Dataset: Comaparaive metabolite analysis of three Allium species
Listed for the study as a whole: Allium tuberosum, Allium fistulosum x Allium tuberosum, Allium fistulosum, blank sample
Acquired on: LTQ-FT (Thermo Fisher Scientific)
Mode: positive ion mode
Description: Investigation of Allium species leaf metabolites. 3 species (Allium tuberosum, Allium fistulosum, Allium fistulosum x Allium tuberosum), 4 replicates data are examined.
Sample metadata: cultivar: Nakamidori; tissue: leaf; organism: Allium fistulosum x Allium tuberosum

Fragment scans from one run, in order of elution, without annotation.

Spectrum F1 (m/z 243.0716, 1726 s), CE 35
197.0909:205 199.2106:101 201.1264:76 202.0648:329 204.8731:121 215.1166:255 222.1209:138 223.0627:142 225.1910:999 235.1971:271

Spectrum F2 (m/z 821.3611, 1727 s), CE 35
446.2023:21 474.2775:24 494.2166:49 506.1508:263 627.2297:42 659.1120:999 789.0906:151

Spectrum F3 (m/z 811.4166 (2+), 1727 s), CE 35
666.0819:197 680.0482:827 681.0563:135 722.6927:212 736.3519:999 737.0569:923 788.1297:264 1065.4661:145 1164.5162:262 1165.5342:131

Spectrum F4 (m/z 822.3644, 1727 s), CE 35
494.1077:45 506.1737:253 507.2805:35 627.0901:35 659.0801:999 660.0775:163 789.1075:142 790.0905:44

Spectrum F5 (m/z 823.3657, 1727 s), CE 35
495.2684:56 506.1697:180 507.1729:288 508.2205:184 629.2675:55 659.2614:335 660.1533:891 661.2003:999 790.0309:171 791.0164:223

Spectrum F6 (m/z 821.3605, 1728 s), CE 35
494.2101:51 506.1603:246 627.1835:40 659.1082:999 789.1328:161

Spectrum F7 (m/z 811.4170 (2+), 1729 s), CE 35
666.0475:120 680.0550:479 681.1027:115 722.6331:121 736.5749:999 737.5379:184 788.0892:182 793.5894:107 1164.5593:138 1165.5275:74

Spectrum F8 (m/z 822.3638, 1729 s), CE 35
494.1492:41 506.1970:243 507.2445:32 627.0778:47 659.0835:999 660.1436:175 789.1658:182 790.1699:36

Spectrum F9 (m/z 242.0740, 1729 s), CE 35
167.0509:99 184.0739:145 201.1114:289 203.9771:95 206.1694:116 214.1473:490 221.0743:117 224.0101:999 225.1533:836 230.0208:149

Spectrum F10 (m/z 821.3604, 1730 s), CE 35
494.1772:54 506.1371:270 627.1712:58 659.1516:999 788.5778:22 789.2798:185

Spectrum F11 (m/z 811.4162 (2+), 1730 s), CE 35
665.9292:145 680.1609:888 722.6746:187 728.0566:117 736.2987:850 737.0068:999 788.3757:390 1164.5470:251 1165.5275:195 1221.6075:122

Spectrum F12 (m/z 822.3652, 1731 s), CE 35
494.1683:46 506.1321:272 507.2462:96 627.1985:58 628.2576:42 659.0823:999 660.0742:488 789.1743:262 790.2552:156

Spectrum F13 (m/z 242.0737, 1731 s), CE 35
176.0206:514 183.0710:240 198.0887:185 201.0761:386 204.0365:424 205.8339:178 221.2249:220 224.0261:999 225.0473:641 234.7723:167

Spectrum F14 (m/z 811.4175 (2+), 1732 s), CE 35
666.1136:114 680.0947:469 680.9719:95 722.3375:92 736.6094:999 737.5194:204 788.1398:158 801.7845:82 1164.5239:158 1165.5508:92

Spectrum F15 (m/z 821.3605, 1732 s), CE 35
494.2305:44 506.1652:273 627.1861:79 641.1801:27 659.1115:999 788.4176:22 789.2372:293

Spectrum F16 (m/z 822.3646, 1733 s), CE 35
494.3048:58 506.2071:261 507.2756:218 627.1885:106 628.3136:78 641.4604:27 659.1349:842 660.1069:999 789.2106:300 790.1931:341

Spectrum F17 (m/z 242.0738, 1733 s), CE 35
154.0192:243 198.1301:198 199.0489:167 200.9814:523 204.0172:330 214.0856:458 221.2261:343 224.0748:999 225.1734:621 234.0086:348

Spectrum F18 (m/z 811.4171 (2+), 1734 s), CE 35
665.9865:120 680.1268:457 681.0565:76 722.6713:119 736.5631:999 737.5316:190 788.1045:165 793.1679:72 1164.5211:166 1165.5284:110

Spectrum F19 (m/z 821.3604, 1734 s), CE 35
494.1987:29 506.2172:265 627.2523:94 641.2275:30 659.0857:999 788.6661:43 789.2841:249

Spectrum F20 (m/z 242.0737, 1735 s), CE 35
165.9022:303 196.1207:443 201.1032:646 214.0626:308 221.2743:999 224.2008:792 225.1278:321 227.0741:294 230.1356:271 234.2759:337

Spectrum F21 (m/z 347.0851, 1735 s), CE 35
301.1107:40 310.1617:100 322.0857:20 328.2252:999 329.2498:46

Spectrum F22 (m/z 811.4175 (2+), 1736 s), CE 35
666.0518:190 680.0369:763 680.9055:122 722.6835:160 736.3823:959 737.1025:999 788.0486:302 793.5719:137 1164.5505:243 1165.5779:195

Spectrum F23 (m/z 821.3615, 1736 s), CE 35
494.1730:39 506.2125:249 627.1032:98 641.2855:33 659.0790:999 788.5056:32 789.2768:155

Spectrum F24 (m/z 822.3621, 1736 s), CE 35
506.1713:181 507.2002:253 627.2550:34 628.3279:52 642.0547:51 659.3461:642 660.2545:999 788.7274:49 789.5037:95 790.3732:240

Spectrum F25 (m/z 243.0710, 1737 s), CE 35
154.9676:143 198.9529:431 201.0753:241 202.0912:769 222.1458:470 225.0887:999 228.1421:218 232.1404:178 233.8961:404 235.8000:428

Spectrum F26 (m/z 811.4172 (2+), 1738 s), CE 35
665.9611:124 680.1016:466 681.0562:101 722.3571:65 736.6037:999 737.5443:149 787.8947:124 788.6028:123 1164.5416:148 1165.5281:93

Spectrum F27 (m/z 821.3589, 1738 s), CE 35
494.1196:35 506.3196:202 627.2824:38 659.1561:999 738.5483:28 789.2493:192 803.5506:27

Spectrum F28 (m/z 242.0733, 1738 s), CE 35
167.9907:160 196.0029:260 199.2030:213 201.1784:294 213.2212:157 214.0566:509 218.9541:236 221.1464:999 224.0408:526 233.2782:170

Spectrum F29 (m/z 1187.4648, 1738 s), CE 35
611.0851:177 647.3561:193 688.5885:141 689.2913:999 954.5199:129 955.2161:545 996.3973:193 997.2865:540 1041.1251:441 1101.2090:295

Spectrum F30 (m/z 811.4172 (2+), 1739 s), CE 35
666.0526:126 680.0820:511 681.0120:101 723.0505:107 736.5404:999 737.5853:193 787.8712:129 788.5446:106 1164.5319:172 1165.4644:105

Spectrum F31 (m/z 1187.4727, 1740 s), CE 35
611.0250:261 647.2446:342 688.7004:451 689.3643:999 733.0995:179 955.2927:733 996.3237:178 997.2679:691 1041.1970:600 1101.2869:416

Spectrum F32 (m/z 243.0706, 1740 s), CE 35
161.1649:82 183.1369:89 199.0942:181 201.9412:447 213.1428:65 214.8331:69 220.2337:100 225.1973:999 231.0569:68 233.9022:85

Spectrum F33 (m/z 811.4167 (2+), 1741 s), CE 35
680.0877:496 681.0786:109 723.0990:91 736.6063:999 737.5898:221 788.1481:184 801.6723:89 1065.4274:79 1164.5476:160 1165.4939:119

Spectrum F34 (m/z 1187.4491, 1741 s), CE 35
611.0610:154 647.2465:195 689.2974:999 733.1627:111 835.1677:92 955.2411:548 996.4045:183 997.2732:487 1041.1475:452 1101.0785:331

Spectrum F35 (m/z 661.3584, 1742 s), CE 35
197.1544:40 253.2909:999 255.3093:47 271.2690:107 361.2084:30 395.0728:36 501.2689:60 519.2317:287 617.3578:362 643.2761:40

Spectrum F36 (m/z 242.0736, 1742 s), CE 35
157.0685:130 196.1198:396 198.1158:318 201.0246:696 204.0445:249 206.1319:413 213.8732:999 219.7465:237 220.9269:241 224.2496:780

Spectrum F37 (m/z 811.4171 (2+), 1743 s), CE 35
665.8718:135 680.0761:801 681.0772:150 722.6082:201 736.2961:980 736.9979:999 787.8826:134 788.6141:157 1164.5769:261 1165.5420:188

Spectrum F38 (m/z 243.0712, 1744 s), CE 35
173.0923:106 183.0799:102 198.9389:186 202.0373:453 215.1325:141 223.0958:87 225.1210:999 233.1588:149 235.0989:328 235.9024:146

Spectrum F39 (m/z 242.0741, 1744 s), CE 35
113.0330:235 166.9806:262 170.0874:238 199.0880:466 201.0724:809 204.0240:339 213.9874:999 218.9496:478 224.2354:390 225.1909:293

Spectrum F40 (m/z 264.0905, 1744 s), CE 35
119.0085:31 179.9286:23 218.1310:64 235.9067:39 236.9748:27 241.2775:32 246.1787:86 246.9906:24 248.9984:999 251.1141:26

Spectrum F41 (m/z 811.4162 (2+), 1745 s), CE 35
666.0989:205 680.0837:771 680.9705:167 722.6078:192 736.3551:999 737.0539:830 788.1501:318 1065.4526:116 1164.4678:280 1165.4736:151

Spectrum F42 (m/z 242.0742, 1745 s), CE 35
183.2039:134 200.9876:608 211.9474:136 213.9856:999 218.7546:214 221.7629:396 224.1067:781 225.1685:151 229.7642:135 232.7891:142

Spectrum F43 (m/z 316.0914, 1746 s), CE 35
261.1260:417 270.1283:670 275.0236:999 288.0575:398 292.7158:229 297.8682:569 299.8503:137 303.0803:139 306.7746:387 308.6716:164

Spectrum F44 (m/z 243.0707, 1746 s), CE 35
183.2187:194 197.1066:183 198.9887:178 199.8743:119 202.1411:280 212.9756:127 215.0869:312 225.1729:999 226.1553:128 234.0725:186

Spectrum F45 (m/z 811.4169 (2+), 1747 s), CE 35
666.0492:125 680.0706:504 680.9951:96 722.6146:109 736.6063:999 737.5457:155 787.8823:111 788.6310:103 1164.5482:168 1165.5471:105

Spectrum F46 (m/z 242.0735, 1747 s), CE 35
157.1738:243 176.0751:225 201.0080:704 204.1154:349 205.9189:475 213.9647:999 220.1343:217 223.1329:335 224.1625:454 224.9904:200

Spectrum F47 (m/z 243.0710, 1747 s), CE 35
115.8752:135 183.2195:135 198.9768:140 201.0565:179 201.9196:658 204.8332:144 213.1247:150 214.9069:247 220.0313:142 225.1133:999

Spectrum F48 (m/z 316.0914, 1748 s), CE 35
261.0215:390 270.2318:335 273.2445:978 274.7188:999 288.1832:698 295.0107:429 297.2384:402 298.2185:767 301.3159:390 306.8580:490

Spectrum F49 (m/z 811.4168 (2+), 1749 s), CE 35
665.7696:82 680.1122:510 681.0562:107 722.6247:137 736.6042:999 737.6100:211 788.1326:194 1065.6000:76 1164.5215:153 1165.5341:95

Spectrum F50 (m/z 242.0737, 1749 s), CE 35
101.8648:271 137.1415:303 170.9568:284 195.8858:309 201.1727:793 204.0048:671 212.0033:321 213.9203:901 221.1361:427 224.0960:999

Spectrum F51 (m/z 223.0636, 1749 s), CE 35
207.0426:999 209.0439:70

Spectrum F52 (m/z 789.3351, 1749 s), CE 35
606.1088:51 634.1496:48 635.2266:219 636.1826:282 667.1378:931 668.1949:999 739.2675:63 753.1746:191 757.3176:626 771.1765:56

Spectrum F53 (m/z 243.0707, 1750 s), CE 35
184.9338:80 200.1163:111 202.0960:462 204.8798:127 211.0587:105 211.9504:88 214.9837:209 225.0507:999 234.1833:100 235.0189:242

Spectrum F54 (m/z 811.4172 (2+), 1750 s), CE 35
666.0861:215 680.0620:786 681.0274:165 722.6170:186 736.3779:999 737.0452:901 788.1042:288 1065.5166:121 1164.5416:254 1165.5352:165

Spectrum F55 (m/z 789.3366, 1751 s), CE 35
635.2779:233 636.3026:299 666.6716:162 667.2919:756 668.2385:999 695.1599:52 739.1985:90 753.3140:173 757.1768:639 771.1837:56

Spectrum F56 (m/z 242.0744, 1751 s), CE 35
176.0500:214 197.9347:288 199.0388:242 200.0939:280 201.0069:380 204.0382:138 206.0628:535 214.0415:621 224.0667:999 227.1238:288

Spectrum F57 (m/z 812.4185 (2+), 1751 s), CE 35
667.0327:113 680.1444:172 680.8481:316 681.5200:141 723.5993:100 737.1829:999 738.0511:337 789.0546:239 1165.5591:102 1166.6045:116

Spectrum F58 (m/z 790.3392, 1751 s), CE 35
635.2318:176 636.2354:329 637.3282:157 666.6517:97 667.3696:618 668.2979:999 669.3113:549 754.2707:124 757.1747:481 758.1481:439

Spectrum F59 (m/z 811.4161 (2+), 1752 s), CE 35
666.5180:85 680.0814:447 681.0126:81 722.6440:115 736.6165:999 737.4802:192 787.8478:106 788.5880:124 1164.5183:155 1165.5004:107

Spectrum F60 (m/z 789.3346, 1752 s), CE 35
635.2978:229 636.3129:300 666.6007:205 667.2455:716 668.2546:999 695.2659:76 739.2327:72 753.2286:182 757.2577:633 771.2750:63

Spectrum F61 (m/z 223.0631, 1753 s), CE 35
207.0065:999 209.0322:75

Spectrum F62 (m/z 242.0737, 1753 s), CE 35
167.2106:177 167.9423:240 168.9561:255 200.7784:999 204.2322:225 212.2080:234 213.1711:168 214.2697:452 224.1718:975 225.1874:183

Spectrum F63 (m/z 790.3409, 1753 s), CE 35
635.3747:158 636.2756:243 637.2543:165 667.2150:451 668.2347:999 669.2311:528 740.4124:65 754.2490:125 757.1891:347 758.3188:470

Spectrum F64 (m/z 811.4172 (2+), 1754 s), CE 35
666.0428:112 679.9080:290 680.5351:256 722.6616:112 736.6047:999 737.5077:186 787.8538:79 788.5947:103 1164.4902:139 1165.5078:85

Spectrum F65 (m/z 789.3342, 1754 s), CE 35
634.4152:97 635.2576:221 636.1882:365 667.1500:929 668.1951:999 721.2446:63 739.2652:64 753.1875:202 757.1967:698 771.1614:69

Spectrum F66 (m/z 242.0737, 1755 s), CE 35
167.9956:140 169.1620:172 199.1635:283 201.0242:737 204.0797:500 206.0585:459 213.1641:344 213.9155:237 220.2742:141 224.1510:999

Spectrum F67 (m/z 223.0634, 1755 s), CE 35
207.0531:999 209.0807:71

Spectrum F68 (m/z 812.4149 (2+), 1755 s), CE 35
680.2109:255 680.8439:444 681.4915:169 723.6642:144 736.7554:432 737.3633:999 737.9872:385 789.0445:323 1165.7239:148 1166.5684:140

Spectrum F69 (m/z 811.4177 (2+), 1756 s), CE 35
666.0345:205 680.0830:809 681.0789:141 722.6661:235 736.3198:999 736.9933:919 788.0928:303 801.7151:133 1164.5563:251 1165.5527:196

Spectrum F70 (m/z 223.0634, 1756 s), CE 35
207.0553:999 209.0983:77

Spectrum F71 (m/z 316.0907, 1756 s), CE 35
250.8198:215 261.1171:235 274.8351:448 279.0563:276 284.1595:309 288.2464:297 292.8858:265 297.3358:320 298.2440:999 300.7579:295

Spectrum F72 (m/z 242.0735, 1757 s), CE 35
170.1174:445 196.2097:270 197.2120:251 201.0687:458 210.1258:243 213.7603:230 222.8226:457 224.1770:999 225.0914:377 234.1105:254

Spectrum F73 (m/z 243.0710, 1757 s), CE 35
159.0861:81 186.2398:87 197.0264:125 199.0522:735 201.0789:135 202.0257:999 211.1573:92 216.1134:101 225.0686:768 235.8022:219

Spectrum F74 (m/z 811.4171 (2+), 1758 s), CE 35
666.0645:228 679.8145:390 680.5261:480 722.6577:255 736.3335:943 737.0068:999 788.0763:305 1065.4492:124 1164.5468:297 1165.5791:187

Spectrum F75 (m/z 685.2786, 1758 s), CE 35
323.1777:43 394.1650:148 490.2103:52 518.1108:999

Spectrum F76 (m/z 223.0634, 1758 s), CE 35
207.0121:999 209.0407:82

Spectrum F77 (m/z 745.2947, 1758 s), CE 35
351.1375:159 383.0688:764 424.0926:999 550.1069:253 578.0514:699 726.5390:27 727.4365:39

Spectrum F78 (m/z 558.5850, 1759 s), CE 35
456.4279:109 462.4257:852 465.7987:154 471.0657:89 471.7536:999 503.5666:131 509.3557:83 538.1001:35 546.7341:225 547.3503:89

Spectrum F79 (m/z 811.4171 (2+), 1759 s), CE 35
666.0074:168 680.1334:884 681.0604:136 722.7070:201 736.3586:999 737.0731:886 788.1135:292 793.6083:144 1164.5836:254 1165.5669:170

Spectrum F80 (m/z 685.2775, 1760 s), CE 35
323.1645:33 394.1328:144 490.1539:64 518.1269:999

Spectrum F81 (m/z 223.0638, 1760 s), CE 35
207.0013:999 208.9757:62

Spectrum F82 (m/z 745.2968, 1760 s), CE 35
274.1588:21 351.0372:143 383.1385:700 424.1004:999 550.1215:240 578.0348:609 726.5118:34 727.4174:33

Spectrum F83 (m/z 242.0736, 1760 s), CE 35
171.1270:219 188.2351:404 198.2436:215 199.9198:453 200.9524:976 204.0160:505 205.9247:571 214.0243:999 224.1696:892 229.7647:263

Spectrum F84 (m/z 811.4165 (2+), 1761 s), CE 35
666.0583:152 679.8383:314 680.5648:279 722.6571:140 736.5275:999 737.4640:218 788.1324:183 1065.5276:68 1164.5386:148 1165.5706:99

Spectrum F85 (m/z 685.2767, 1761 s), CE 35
323.1706:36 394.1979:167 490.1586:59 518.1307:999

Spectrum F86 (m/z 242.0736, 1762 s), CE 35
135.0226:486 157.1564:822 168.1207:896 198.1344:999 201.0789:851 214.1008:561 223.2080:815 224.1122:642 225.2801:986 234.1302:490

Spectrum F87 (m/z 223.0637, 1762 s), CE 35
207.0523:999 208.9187:69

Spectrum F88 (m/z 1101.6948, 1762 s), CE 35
485.3491:175 486.3074:189 647.2461:274 648.2498:322 665.2579:999 666.2139:882 892.4855:138 1044.3169:226 1083.5596:142 1084.5535:371

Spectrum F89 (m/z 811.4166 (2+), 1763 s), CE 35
680.0724:474 681.0168:106 723.0506:90 736.6234:999 737.5583:154 788.0672:133 793.6359:86 1065.4778:72 1164.5891:140 1165.5046:111

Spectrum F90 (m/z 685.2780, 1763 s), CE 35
323.1514:35 394.1835:165 490.1410:68 518.2094:999

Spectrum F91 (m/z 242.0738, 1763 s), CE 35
167.1038:146 167.9096:174 198.1356:208 203.9690:300 204.7896:199 206.1020:475 219.1203:173 221.1315:196 221.7464:245 224.1727:999

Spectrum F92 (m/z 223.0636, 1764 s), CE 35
207.0184:999 208.9649:66

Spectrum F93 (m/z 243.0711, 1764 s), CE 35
186.9596:90 199.0557:999 200.1012:88 201.1259:100 202.0274:268 215.1667:188 225.2467:693 228.8304:110 234.8893:209 235.7881:155

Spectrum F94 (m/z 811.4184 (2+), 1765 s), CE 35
666.0237:118 680.0692:481 681.0206:115 722.6215:157 736.5828:999 737.4842:213 788.0610:162 793.1188:92 1164.5765:156 1165.5264:81

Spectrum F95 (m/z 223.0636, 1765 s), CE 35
207.0146:999 208.9635:68

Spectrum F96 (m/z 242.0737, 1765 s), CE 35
141.0320:149 169.8436:129 199.0161:115 201.1346:340 203.9684:862 206.2189:126 213.0844:148 213.9864:146 221.9845:145 224.0372:999

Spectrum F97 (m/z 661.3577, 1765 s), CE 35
197.1716:39 253.2887:999 255.2790:42 271.1738:103 377.2863:27 483.3081:26 501.2878:57 519.2759:327 617.3190:358 643.3953:22

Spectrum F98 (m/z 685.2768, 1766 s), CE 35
323.2278:27 394.1878:162 490.2038:50 492.2095:23 518.1149:999

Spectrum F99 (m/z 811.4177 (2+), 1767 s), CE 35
666.0449:125 680.0578:508 680.9857:92 722.5887:160 736.5700:999 737.5069:215 787.9057:118 788.6187:96 1164.5847:162 1165.5258:113

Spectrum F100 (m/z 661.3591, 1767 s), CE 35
253.1633:999 255.3082:76 271.2772:114 483.2710:34 501.2467:66 519.2379:305 616.6602:32 617.2858:340 631.3090:26 643.1788:33
